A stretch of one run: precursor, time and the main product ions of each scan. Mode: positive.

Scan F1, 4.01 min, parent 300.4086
110.072:100%
120.082:90%
211.117:60%
207.122:31%
228.142:29%
103.056:26%
235.116:21%
166.061:12%
162.101:12%
217.106:11%
70.070:10%
86.100:9%
169.098:7%
185.102:7%
212.119:6%
286.161:6%
121.083:5%
112.088:5%
166.085:5%
174.102:5%
111.074:5%
115.089:4%

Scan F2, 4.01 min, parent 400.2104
110.073:100%
207.122:50%
231.122:42%
211.117:38%
120.082:35%
235.117:33%
228.143:29%
288.201:26%
86.100:22%
166.086:18%
365.205:16%
115.088:16%
70.070:15%
286.162:14%
112.088:13%
166.062:11%
175.117:11%
183.147:10%
271.177:10%
185.109:9%
217.108:9%
229.146:9%

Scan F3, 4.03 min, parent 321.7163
288.201:100%
86.100:84%
175.117:61%
110.072:55%
196.143:53%
271.174:49%
120.081:49%
253.164:47%
84.048:34%
197.126:33%
83.064:25%
207.122:25%
70.070:23%
112.088:18%
115.087:18%
185.102:18%
229.152:16%
158.092:15%
256.167:15%
289.205:14%
129.066:14%
103.056:14%

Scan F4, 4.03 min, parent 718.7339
326.205:100%
133.061:92%
246.142:84%
226.118:70%
355.161:61%
86.100:49%
603.999:45%
718.734:44%
604.332:43%
637.017:43%
327.207:43%
603.661:38%
229.117:37%
229.152:37%
244.091:36%
674.379:30%
228.131:29%
636.685:29%
637.352:28%
326.170:27%
357.176:26%
471.216:26%

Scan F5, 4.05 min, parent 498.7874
226.116:100%
133.061:90%
231.122:76%
110.073:60%
86.101:58%
129.102:55%
355.161:39%
70.070:36%
84.048:35%
491.322:29%
115.087:27%
246.143:26%
365.227:25%
198.122:24%
84.085:23%
143.117:22%
229.117:20%
382.254:20%
157.108:20%
488.802:19%
266.121:19%
155.094:18%

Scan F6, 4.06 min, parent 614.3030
334.101:100%
220.058:65%
192.064:61%
369.210:51%
447.185:33%
419.191:32%
245.184:29%
402.165:28%
86.100:28%
304.090:26%
321.153:25%
449.239:24%
339.162:22%
311.169:22%
290.149:20%
226.080:18%
335.104:17%
318.143:13%
306.106:13%
294.143:13%
370.212:12%
372.153:12%

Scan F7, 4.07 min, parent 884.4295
329.112:100%
830.395:92%
442.197:76%
571.241:61%
541.228:58%
260.158:57%
831.400:57%
866.414:57%
412.185:50%
301.116:49%
299.100:49%
800.382:47%
243.132:47%
371.191:45%
347.122:39%
884.430:38%
311.099:37%
699.297:34%
654.299:33%
240.095:33%
389.201:31%
502.284:29%

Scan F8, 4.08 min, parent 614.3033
334.102:100%
192.064:79%
220.059:69%
369.212:57%
86.100:47%
402.165:31%
304.091:28%
447.185:27%
419.191:27%
290.148:24%
245.184:23%
449.238:23%
321.153:22%
226.081:21%
311.170:19%
335.104:19%
339.164:18%
318.143:17%
306.106:17%
238.117:17%
294.143:16%
372.154:15%

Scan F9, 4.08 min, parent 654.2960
654.296:100%
541.212:16%
580.228:8%
492.242:8%
564.264:8%
636.287:7%
428.127:5%
542.215:5%
508.208:4%
379.158:4%
334.102:3%
451.178:3%
523.202:3%
410.114:3%
495.206:3%
637.288:2%
581.231:2%
493.246:2%
565.269:2%
369.211:2%
380.152:2%
220.059:2%

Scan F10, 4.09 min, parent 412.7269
322.185:100%
288.201:91%
305.159:59%
166.085:59%
253.164:54%
175.118:49%
86.100:44%
144.065:37%
120.082:36%
96.047:34%
314.674:31%
279.168:29%
165.065:22%
323.188:20%
126.056:18%
141.102:18%
112.088:18%
263.137:17%
110.025:17%
289.203:16%
193.059:16%
401.286:16%

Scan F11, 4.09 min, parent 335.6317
285.073:100%
86.100:91%
267.063:86%
264.029:70%
282.038:50%
141.102:40%
220.036:32%
152.997:31%
303.083:28%
155.012:27%
236.032:27%
137.003:26%
288.200:25%
84.049:24%
238.046:22%
155.118:21%
284.090:20%
175.118:18%
171.005:17%
254.166:17%
87.103:16%
125.004:16%

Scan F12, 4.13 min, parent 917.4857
585.325:100%
355.160:48%
454.229:43%
586.328:33%
863.452:29%
226.117:25%
899.474:17%
917.485:17%
732.358:16%
633.289:16%
864.456:14%
833.442:11%
455.232:10%
279.132:10%
900.478:9%
356.163:9%
603.278:8%
702.347:7%
733.360:7%
568.300:7%
634.291:6%
426.234:6%

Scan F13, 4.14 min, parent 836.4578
585.325:100%
355.160:55%
454.229:41%
226.117:39%
586.327:33%
755.431:26%
624.336:25%
525.266:14%
756.435:11%
356.163:10%
455.232:10%
625.338:9%
633.289:7%
732.357:7%
587.330:7%
426.234:7%
198.122:6%
568.300:6%
596.340:5%
279.132:5%
833.443:5%
227.120:5%

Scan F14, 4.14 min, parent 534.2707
322.185:100%
435.270:95%
305.159:54%
144.065:49%
165.065:41%
86.100:40%
492.249:39%
515.330:37%
200.138:36%
288.201:36%
253.164:36%
96.047:36%
195.075:34%
175.118:34%
193.060:33%
126.056:32%
294.106:30%
227.065:29%
166.049:27%
304.091:27%
436.273:27%
334.101:25%

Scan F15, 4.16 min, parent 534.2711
435.271:100%
322.185:94%
305.159:58%
144.065:50%
165.065:43%
86.100:41%
492.249:40%
253.164:37%
96.047:37%
200.138:36%
195.075:35%
288.201:35%
515.330:35%
126.055:34%
175.118:33%
193.059:31%
294.107:29%
166.049:27%
227.064:27%
304.090:27%
436.274:26%
166.085:26%

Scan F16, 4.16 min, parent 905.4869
905.486:100%
758.417:4%
358.134:3%
244.091:3%
471.219:2%
662.400:2%
888.461:2%
759.423:2%
585.322:1%
740.409:1%
305.159:1%
889.463:1%
355.160:1%
443.224:1%
663.403:1%
322.186:1%
454.230:1%
228.133:1%
584.307:1%

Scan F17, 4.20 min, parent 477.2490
322.185:100%
435.270:98%
305.159:71%
288.200:58%
175.118:54%
86.100:52%
192.064:47%
253.164:44%
401.285:41%
166.085:39%
435.227:38%
207.075:38%
237.085:37%
210.075:33%
180.064:33%
294.106:31%
219.075:30%
134.060:29%
120.082:28%
162.054:27%
200.138:26%
436.273:25%

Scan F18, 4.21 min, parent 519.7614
188.069:100%
205.095:24%
159.091:21%
146.060:20%
189.073:14%
183.147:9%
294.144:7%
84.084:6%
70.070:6%
104.055:6%
211.141:5%
312.151:5%
206.098:4%
144.080:4%
132.081:4%
129.102:3%
160.092:3%
318.180:3%
179.116:3%

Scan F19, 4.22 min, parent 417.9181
136.075:100%
129.102:68%
239.148:36%
329.216:33%
230.148:29%
256.164:22%
233.127:19%
70.069:18%
254.148:18%
84.084:17%
275.147:16%
235.143:13%
112.088:13%
86.100:13%
137.078:12%
261.121:12%
311.205:11%
181.132:10%
115.089:10%
353.217:10%
321.153:9%
369.247:9%

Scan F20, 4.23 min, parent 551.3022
86.099:100%
279.132:87%
132.102:86%
110.073:70%
226.115:68%
129.102:65%
200.138:60%
70.070:59%
355.156:56%
115.087:55%
84.048:50%
309.142:49%
136.076:48%
72.086:42%
231.121:41%
307.126:41%
319.128:41%
337.138:40%
102.057:38%
266.122:37%
438.233:35%
183.111:33%

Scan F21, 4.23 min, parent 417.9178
136.076:100%
129.102:62%
230.148:40%
329.215:36%
239.145:35%
256.166:34%
70.070:24%
84.084:24%
311.204:18%
233.126:18%
235.141:18%
254.147:15%
112.088:14%
321.154:13%
275.147:13%
212.137:13%
137.079:13%
86.100:12%
210.156:12%
295.163:12%
261.120:11%
115.088:11%

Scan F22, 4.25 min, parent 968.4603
245.111:100%
489.232:74%
426.200:25%
560.269:24%
490.235:21%
914.428:19%
246.114:13%
670.323:12%
327.167:12%
396.190:12%
915.431:12%
355.162:11%
950.449:9%
561.272:8%
392.179:8%
884.418:7%
444.210:7%
217.131:7%
427.203:7%
640.312:6%
968.459:5%
951.451:5%

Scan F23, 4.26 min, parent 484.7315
245.110:100%
264.120:57%
345.178:55%
327.167:44%
297.157:36%
70.070:26%
120.081:26%
444.210:23%
373.172:20%
198.110:20%
246.112:19%
396.187:18%
228.100:18%
426.200:17%
346.180:14%
355.161:13%
282.129:13%
363.189:12%
217.130:12%
198.089:12%
325.151:11%
328.170:11%

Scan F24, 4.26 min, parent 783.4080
244.126:100%
217.132:38%
235.140:27%
245.127:27%
652.340:21%
136.075:20%
147.075:19%
263.133:19%
652.845:18%
243.107:18%
390.173:13%
530.278:12%
120.080:10%
218.133:9%
227.103:9%
530.785:8%
261.122:8%
653.335:7%
70.070:7%
246.126:7%
616.316:6%
183.145:6%

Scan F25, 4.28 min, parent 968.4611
245.111:100%
489.232:86%
560.270:28%
426.200:27%
490.235:24%
914.429:19%
670.323:14%
246.114:13%
355.162:12%
915.432:11%
327.167:11%
950.449:10%
396.190:10%
392.179:9%
444.211:8%
884.419:7%
217.131:7%
561.272:7%
427.203:7%
968.458:7%
671.325:6%
951.453:6%

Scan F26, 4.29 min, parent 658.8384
243.131:100%
242.147:83%
136.075:82%
229.152:77%
129.102:51%
86.099:41%
230.154:39%
300.138:38%
226.116:37%
240.095:35%
299.136:34%
132.102:32%
372.176:30%
197.127:29%
354.164:27%
102.057:26%
260.159:26%
84.048:26%
389.182:25%
240.133:24%
571.321:21%
458.237:20%

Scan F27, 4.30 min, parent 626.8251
624.031:100%
269.147:89%
227.100:85%
217.130:81%
221.126:81%
216.120:79%
326.169:69%
204.132:62%
249.120:60%
245.126:60%
351.200:57%
170.080:56%
136.075:51%
279.131:46%
623.031:46%
584.803:46%
251.137:42%
120.082:40%
223.141:40%
297.142:36%
129.102:36%
585.303:34%

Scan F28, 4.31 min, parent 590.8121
548.790:100%
549.290:61%
164.105:54%
230.136:53%
563.795:44%
435.269:37%
322.183:35%
194.115:34%
278.147:34%
564.297:34%
196.131:33%
221.126:29%
86.099:29%
548.354:27%
549.792:26%
212.126:25%
306.142:24%
305.158:23%
244.090:19%
178.120:17%
555.288:16%
554.792:15%

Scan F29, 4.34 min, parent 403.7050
120.081:100%
219.147:47%
245.112:36%
247.142:27%
217.131:26%
70.070:22%
169.096:19%
141.102:15%
121.085:11%
318.176:8%
220.150:6%
321.194:6%
300.169:5%
218.134:5%
227.099:5%
222.124:5%
246.117:4%
231.122:4%
248.147:3%
148.059:3%
142.105:3%
153.101:3%

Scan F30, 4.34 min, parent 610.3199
217.131:100%
227.100:56%
120.081:38%
326.168:37%
245.126:35%
129.102:33%
199.105:26%
143.117:23%
186.122:22%
70.070:16%
480.241:16%
333.179:15%
525.766:15%
218.135:15%
171.110:14%
141.102:14%
219.146:13%
525.266:13%
169.096:13%
345.177:13%
403.206:12%
327.168:12%

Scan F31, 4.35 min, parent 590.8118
216.121:100%
311.194:81%
263.172:81%
212.126:67%
234.131:53%
233.126:35%
261.121:32%
198.110:31%
293.183:29%
150.090:22%
405.726:20%
230.136:19%
291.167:16%
164.106:15%
312.196:15%
516.291:14%
264.176:14%
339.189:13%
180.100:13%
329.203:13%
499.264:13%
235.138:11%

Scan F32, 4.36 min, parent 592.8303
216.121:100%
311.194:86%
263.173:85%
212.126:68%
234.131:52%
261.121:36%
198.110:33%
233.126:32%
293.183:32%
150.091:26%
405.726:21%
230.136:20%
164.106:19%
312.197:17%
291.168:16%
339.188:15%
264.175:15%
329.204:15%
516.291:14%
136.076:13%
499.265:12%
180.101:11%

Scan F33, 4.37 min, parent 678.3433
120.081:100%
219.147:78%
227.100:64%
217.131:59%
345.179:54%
247.141:45%
297.157:35%
169.096:32%
245.126:30%
327.169:28%
199.107:28%
264.121:27%
326.167:26%
444.212:22%
396.190:22%
70.070:21%
355.162:19%
426.202:17%
228.102:17%
141.102:17%
373.172:16%
346.180:15%

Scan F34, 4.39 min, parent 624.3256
622.028:100%
120.081:32%
219.147:24%
227.100:16%
217.131:13%
247.142:13%
540.005:12%
129.102:8%
169.096:8%
199.106:8%
245.126:6%
326.168:6%
345.179:6%
70.070:6%
297.156:6%
141.102:5%
327.169:5%
477.988:5%
264.120:4%
558.016:4%
186.122:4%
220.150:4%

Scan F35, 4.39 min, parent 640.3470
263.172:100%
613.331:85%
293.184:80%
598.325:79%
216.121:72%
613.832:66%
303.167:57%
180.100:55%
598.826:51%
150.091:41%
164.105:37%
212.126:35%
322.185:34%
275.173:33%
244.090:32%
311.193:32%
604.324:29%
604.826:27%
358.133:26%
321.178:24%
198.110:24%
182.116:24%

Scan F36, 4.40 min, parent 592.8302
311.193:100%
216.120:78%
212.126:74%
263.173:51%
198.111:37%
245.112:34%
233.126:29%
234.131:29%
261.121:27%
230.136:26%
312.198:23%
136.076:18%
405.726:17%
339.188:17%
293.184:16%
150.091:15%
329.206:14%
235.138:13%
516.293:12%
213.129:11%
342.178:11%
499.265:11%

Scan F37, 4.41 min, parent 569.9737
120.081:100%
219.147:65%
227.100:37%
217.131:31%
247.141:27%
129.102:23%
169.096:19%
199.106:19%
326.168:16%
141.102:15%
245.126:12%
186.122:12%
70.070:11%
220.150:10%
121.085:9%
240.132:9%
133.061:6%
72.086:5%
228.103:5%
462.233:5%
333.189:5%
218.135:4%

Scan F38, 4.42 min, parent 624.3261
622.028:100%
540.004:11%
120.082:7%
219.147:5%
477.988:4%
558.017:3%
227.101:3%

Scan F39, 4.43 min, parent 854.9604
854.960:100%
247.141:72%
219.147:67%
217.131:51%
695.871:43%
573.809:39%
120.082:34%
245.125:34%
731.391:29%
574.313:28%
696.373:27%
318.178:26%
169.095:25%
227.100:23%
731.890:21%
316.164:19%
696.874:16%
326.170:15%
674.377:13%
821.453:12%
248.143:11%
732.391:10%

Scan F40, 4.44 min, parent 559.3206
185.163:100%
86.100:50%
244.090:45%
213.157:28%
322.185:24%
228.132:22%
358.133:20%
435.269:16%
72.086:16%
305.159:15%
216.096:15%
200.137:14%
548.356:13%
226.080:13%
186.166:12%
253.163:11%
471.218:10%
175.118:9%
341.107:9%
357.175:9%
183.110:8%
454.192:6%

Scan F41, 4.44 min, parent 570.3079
120.081:100%
219.147:61%
227.101:35%
217.132:30%
247.142:23%
129.102:21%
169.096:18%
199.106:17%
326.169:15%
141.102:13%
245.126:12%
70.070:12%
186.122:10%
220.150:10%
121.084:9%
240.132:8%
133.061:5%
462.234:5%
233.162:4%
228.104:4%
333.190:4%
360.221:4%

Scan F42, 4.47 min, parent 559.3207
171.090:100%
144.080:97%
327.142:61%
185.163:60%
266.112:34%
86.099:33%
244.092:32%
213.158:24%
136.076:24%
310.116:23%
200.139:21%
184.070:21%
72.085:19%
182.059:18%
351.200:18%
435.270:15%
358.136:15%
199.083:14%
283.137:14%
216.108:14%
172.093:12%
217.131:12%

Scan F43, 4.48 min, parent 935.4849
935.485:100%
917.473:3%
788.416:3%
845.452:1%
918.473:1%
447.187:1%
789.422:1%
773.430:1%
770.410:1%
846.451:1%

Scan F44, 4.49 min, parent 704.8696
279.132:100%
309.142:79%
327.153:58%
319.126:49%
677.852:44%
662.849:42%
307.126:39%
337.137:37%
678.353:36%
663.349:35%
662.399:32%
246.095:29%
322.185:27%
291.131:24%
355.147:23%
280.135:18%
244.091:18%
435.271:18%
345.162:17%
86.100:16%
201.122:15%
210.075:15%

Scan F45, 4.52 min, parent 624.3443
622.028:100%
201.122:39%
183.111:15%
540.005:13%
229.116:12%
86.100:9%
244.091:7%
322.185:6%
228.132:6%
435.270:5%
477.988:5%
211.106:5%
202.124:4%
558.015:4%
102.057:3%
156.101:3%
548.355:3%
358.134:3%

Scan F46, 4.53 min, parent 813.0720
345.178:100%
219.148:99%
120.081:91%
247.142:61%
297.157:58%
227.101:57%
217.131:51%
327.167:47%
264.120:44%
326.169:42%
396.191:38%
245.125:37%
355.160:35%
426.201:33%
373.172:32%
169.095:31%
444.214:29%
795.397:25%
220.149:22%
749.365:22%
318.178:21%
375.183:20%

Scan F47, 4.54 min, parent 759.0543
120.081:100%
219.147:99%
247.142:73%
217.132:64%
227.101:61%
345.179:54%
297.157:46%
327.170:37%
169.097:37%
264.122:36%
326.169:33%
245.126:33%
396.191:29%
199.107:26%
263.137:25%
70.070:23%
426.201:20%
141.101:20%
318.179:19%
444.212:19%
325.154:19%
373.174:18%

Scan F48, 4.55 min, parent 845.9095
327.169:100%
297.158:83%
426.202:83%
244.127:77%
396.190:75%
355.162:73%
345.180:68%
819.394:61%
818.894:59%
245.127:52%
217.132:46%
373.175:46%
325.152:46%
444.212:46%
247.141:43%
264.121:40%
803.888:35%
804.392:32%
819.895:31%
326.167:31%
227.101:26%
219.147:26%

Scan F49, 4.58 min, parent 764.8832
297.158:100%
345.179:98%
247.142:89%
327.169:87%
219.147:84%
737.866:77%
738.369:75%
722.861:69%
217.132:69%
723.362:69%
326.168:67%
227.101:65%
129.103:64%
120.082:61%
264.121:59%
245.127:57%
396.190:53%
186.122:50%
333.177:49%
373.174:47%
426.201:41%
325.152:41%

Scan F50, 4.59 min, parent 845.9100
327.168:100%
244.126:84%
345.179:81%
355.163:80%
426.200:75%
297.159:74%
396.190:67%
217.131:66%
818.894:65%
373.174:64%
245.127:64%
444.212:63%
819.388:56%
264.121:52%
326.168:40%
325.151:34%
804.387:33%
363.187:32%
257.111:31%
120.081:30%
337.155:30%
427.203:28%

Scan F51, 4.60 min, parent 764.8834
219.147:100%
247.142:97%
217.132:80%
120.082:69%
245.127:53%
227.101:51%
345.179:49%
326.169:47%
327.169:39%
297.158:37%
169.096:37%
318.180:31%
129.103:31%
737.868:26%
186.122:25%
738.370:25%
264.122:24%
722.861:22%
723.363:22%
606.293:21%
316.163:20%
248.145:19%

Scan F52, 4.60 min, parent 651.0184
120.082:100%
219.147:93%
247.142:47%
227.101:40%
217.132:35%
169.096:22%
326.169:17%
199.107:17%
245.127:16%
141.102:15%
220.150:15%
129.103:12%
70.070:10%
121.085:9%
248.145:9%
186.123:7%
318.179:7%
316.164:6%
218.135:6%
244.091:5%
243.133:5%
228.104:5%

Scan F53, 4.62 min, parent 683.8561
219.147:100%
120.082:70%
247.142:68%
217.132:35%
227.101:34%
326.170:31%
245.127:22%
129.103:21%
169.096:16%
186.122:16%
220.150:16%
480.244:15%
318.179:14%
333.178:13%
560.786:13%
248.145:12%
525.267:12%
141.102:10%
561.288:10%
473.239:10%
199.107:9%
403.206:8%

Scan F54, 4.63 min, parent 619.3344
219.147:100%
120.082:80%
247.142:59%
227.101:41%
217.132:35%
326.169:32%
351.201:24%
245.126:20%
220.150:16%
204.133:15%
169.096:15%
460.746:12%
540.006:12%
450.270:10%
248.145:10%
199.106:10%
141.102:9%
318.179:9%
473.238:9%
496.265:8%
461.247:8%
121.085:8%

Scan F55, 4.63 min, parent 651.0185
120.082:100%
219.147:90%
247.142:44%
227.101:37%
217.132:37%
169.096:18%
326.170:18%
199.106:17%
141.102:15%
245.126:13%
220.150:13%
129.102:11%
121.085:10%
248.145:10%
70.070:8%
318.180:7%
186.122:7%
218.134:5%
244.091:5%
374.169:5%
243.132:5%
473.237:5%

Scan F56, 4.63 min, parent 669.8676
355.160:100%
226.117:70%
454.229:66%
86.099:51%
244.091:34%
143.117:29%
567.315:27%
624.334:27%
357.176:23%
200.138:22%
356.164:21%
358.138:21%
245.184:21%
198.120:21%
228.132:20%
525.266:19%
471.225:18%
132.102:16%
455.231:14%
426.234:14%
87.058:14%
227.118:14%

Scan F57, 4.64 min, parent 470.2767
120.082:100%
231.122:89%
110.072:66%
129.102:45%
84.048:33%
86.100:32%
84.084:24%
70.070:24%
226.116:23%
115.087:21%
132.102:21%
399.677:21%
251.153:20%
365.227:19%
183.149:18%
232.125:17%
219.147:15%
422.262:15%
112.088:14%
155.092:13%
431.926:13%
382.252:13%

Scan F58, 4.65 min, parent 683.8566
219.148:100%
120.082:75%
247.142:65%
217.132:37%
227.101:36%
326.170:31%
129.103:21%
245.127:20%
169.096:18%
186.122:18%
220.151:16%
333.180:14%
480.245:13%
318.179:13%
525.268:12%
560.786:11%
248.146:11%
141.102:11%
561.290:9%
473.239:9%
199.107:9%
403.206:8%

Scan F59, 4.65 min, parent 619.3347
219.147:100%
120.082:82%
540.005:63%
247.142:58%
227.101:43%
217.132:38%
326.169:33%
351.201:25%
477.989:23%
245.127:22%
558.017:19%
220.150:17%
204.133:15%
169.096:15%
393.970:13%
475.993:13%
460.746:12%
455.987:11%
199.106:11%
450.270:11%
141.102:10%
473.240:10%

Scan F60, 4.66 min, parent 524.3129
136.076:100%
249.158:32%
258.106:12%
137.079:11%
86.100:11%
271.175:9%
288.201:9%
401.287:9%
240.097:8%
371.191:8%
514.370:8%
277.153:8%
253.166:6%
250.163:5%
129.066:5%
119.049:4%
214.153:4%
175.119:4%
147.076:4%
353.180:4%
215.138:4%
91.057:3%

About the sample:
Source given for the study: food metagenome
MS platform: maXis
Extract: ethanol
Method: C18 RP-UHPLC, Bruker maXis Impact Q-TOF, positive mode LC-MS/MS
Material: food and beverage
Data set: Global Foodomics dataset 3500
Keywords: food
Accession: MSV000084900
